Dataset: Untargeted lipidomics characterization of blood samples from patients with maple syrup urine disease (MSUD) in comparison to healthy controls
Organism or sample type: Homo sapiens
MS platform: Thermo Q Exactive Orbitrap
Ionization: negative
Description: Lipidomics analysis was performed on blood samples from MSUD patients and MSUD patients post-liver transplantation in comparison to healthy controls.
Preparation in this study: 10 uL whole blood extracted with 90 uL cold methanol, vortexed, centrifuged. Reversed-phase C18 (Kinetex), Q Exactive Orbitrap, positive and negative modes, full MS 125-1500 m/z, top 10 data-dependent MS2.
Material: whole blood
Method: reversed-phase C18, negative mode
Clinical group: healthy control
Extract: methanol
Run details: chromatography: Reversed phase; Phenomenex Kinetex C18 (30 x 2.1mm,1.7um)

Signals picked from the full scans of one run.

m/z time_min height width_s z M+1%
297.1528 3.06 6.3e5 16 - -
673.5270 3.06 5.0e5 3 - -
926.4697 3.06 2.6e5 4 - -
265.1478 3.06 2.2e5 16 - -
339.3266 3.07 3.0e6 4 1 26
888.5655 3.07 2.9e6 6 1 33
777.5767 3.07 7.9e5 4 1 50
365.3423 3.07 6.4e5 4 - -
774.5308 3.07 6.0e5 4 1 37
647.4655 3.07 5.5e5 3 - -
773.5350 3.07 5.4e5 4 - -
779.5923 3.07 4.5e5 4 - -
785.5810 3.07 3.8e5 4 - -
858.5251 3.07 3.4e5 4 - -
813.5435 3.09 6.7e6 6 - -
773.5816 3.09 5.6e5 4 - -
710.4781 3.09 5.5e5 3 - -
239.0592 3.09 2.8e5 4 - -
705.4858 3.09 2.6e5 3 - -
760.4886 3.09 2.5e5 7 - -
453.3949 3.09 2.5e5 5 1 41
814.5594 3.11 5.1e6 5 1 43
673.4813 3.11 4.7e6 4 1 43
794.5337 3.11 4.9e5 5 1 54
820.5500 3.11 3.8e5 4 1 53
850.5593 3.11 2.9e5 7 1 67
761.5814 3.12 1.2e8 4 1 45
838.5597 3.12 3.3e7 4 1 52
788.5447 3.12 2.5e7 4 1 48
863.5652 3.12 3.6e6 4 - -
687.5434 3.12 3.5e6 4 1 45
920.6316 3.12 2.5e6 4 1 52
723.4970 3.12 2.0e6 4 1 45
764.5426 3.12 1.9e6 4 - -
913.5808 3.12 1.3e6 4 1 56
786.5048 3.12 1.2e6 4 1 46
796.5495 3.12 1.1e6 4 1 46
826.5592 3.12 7.4e5 8 - -
860.6098 3.12 6.8e5 4 1 49
699.4972 3.14 2.6e6 5 1 46
736.4926 3.14 1.4e6 7 1 48
353.3424 3.14 4.5e5 4 - -
864.5750 3.16 1.0e7 6 1 49
787.5971 3.16 6.3e6 7 1 48
890.5914 3.16 7.5e5 6 1 52
812.9702 3.16 6.8e5 4 2 111
776.5475 3.16 5.7e5 4 - -
799.9628 3.16 4.1e5 4 2 101
816.5761 3.18 1.9e8 4 1 49
762.5078 3.18 1.0e8 5 1 48
840.5755 3.18 4.3e7 5 1 51
720.4974 3.18 1.0e7 4 1 45
688.4923 3.18 8.9e6 4 - -
802.5605 3.18 3.5e6 7 1 55
775.5973 3.18 3.4e6 5 - -
708.4980 3.18 2.4e6 4 - -
712.4922 3.18 2.0e6 5 - -
141.0156 3.18 9.5e5 6 - -
778.5614 3.18 8.3e5 4 1 38
707.5022 3.18 7.8e5 5 - -
744.4969 3.18 6.9e5 5 1 49
822.5648 3.18 5.8e5 7 1 54
675.4965 3.18 5.7e5 5 - -
234.9754 3.18 5.6e5 5 - -
798.5641 3.18 5.5e5 6 - -
217.0024 3.18 4.7e5 6 - -
852.5755 3.18 4.5e5 6 1 50
774.5728 3.18 2.9e5 7 - -
685.5300 3.18 2.6e5 7 - -
738.5081 3.20 1.7e8 5 1 46
714.5080 3.20 6.1e7 4 1 43
842.5902 3.20 3.8e7 5 1 51
866.5908 3.20 9.1e6 5 1 56
701.5131 3.20 1.9e6 4 1 48
696.4970 3.20 7.8e5 4 - -
828.5752 3.20 6.3e5 7 1 51
265.1477 3.20 4.0e5 6 - -
768.5564 3.20 3.7e5 5 - -
764.5225 3.22 5.1e7 5 1 49
790.5366 3.22 3.3e6 8 - -
824.5810 3.22 3.1e6 5 1 56
367.3579 3.22 2.7e6 5 1 25
854.5901 3.22 1.4e6 5 1 48
813.9777 3.22 1.3e6 4 2 75
1499.0844 3.22 1.0e6 4 - -
734.5144 3.22 3.0e5 5 - -
789.6125 3.24 1.7e7 5 1 48
746.5130 3.24 1.4e7 6 1 51
830.5914 3.24 4.1e6 5 1 51
826.5958 3.24 3.8e6 6 1 47
800.5810 3.24 2.9e6 7 - -
752.5225 3.24 1.9e6 5 1 49
850.5962 3.24 8.8e5 5 1 70
715.5758 3.24 5.2e5 5 - -
876.6136 3.24 2.6e5 5 - -
535.4066 3.24 2.4e5 13 1 34
481.4263 3.24 2.3e5 8 - -
818.5915 3.26 7.6e7 5 1 49
722.5130 3.26 4.8e7 5 1 46
772.5283 3.26 5.2e6 5 1 52
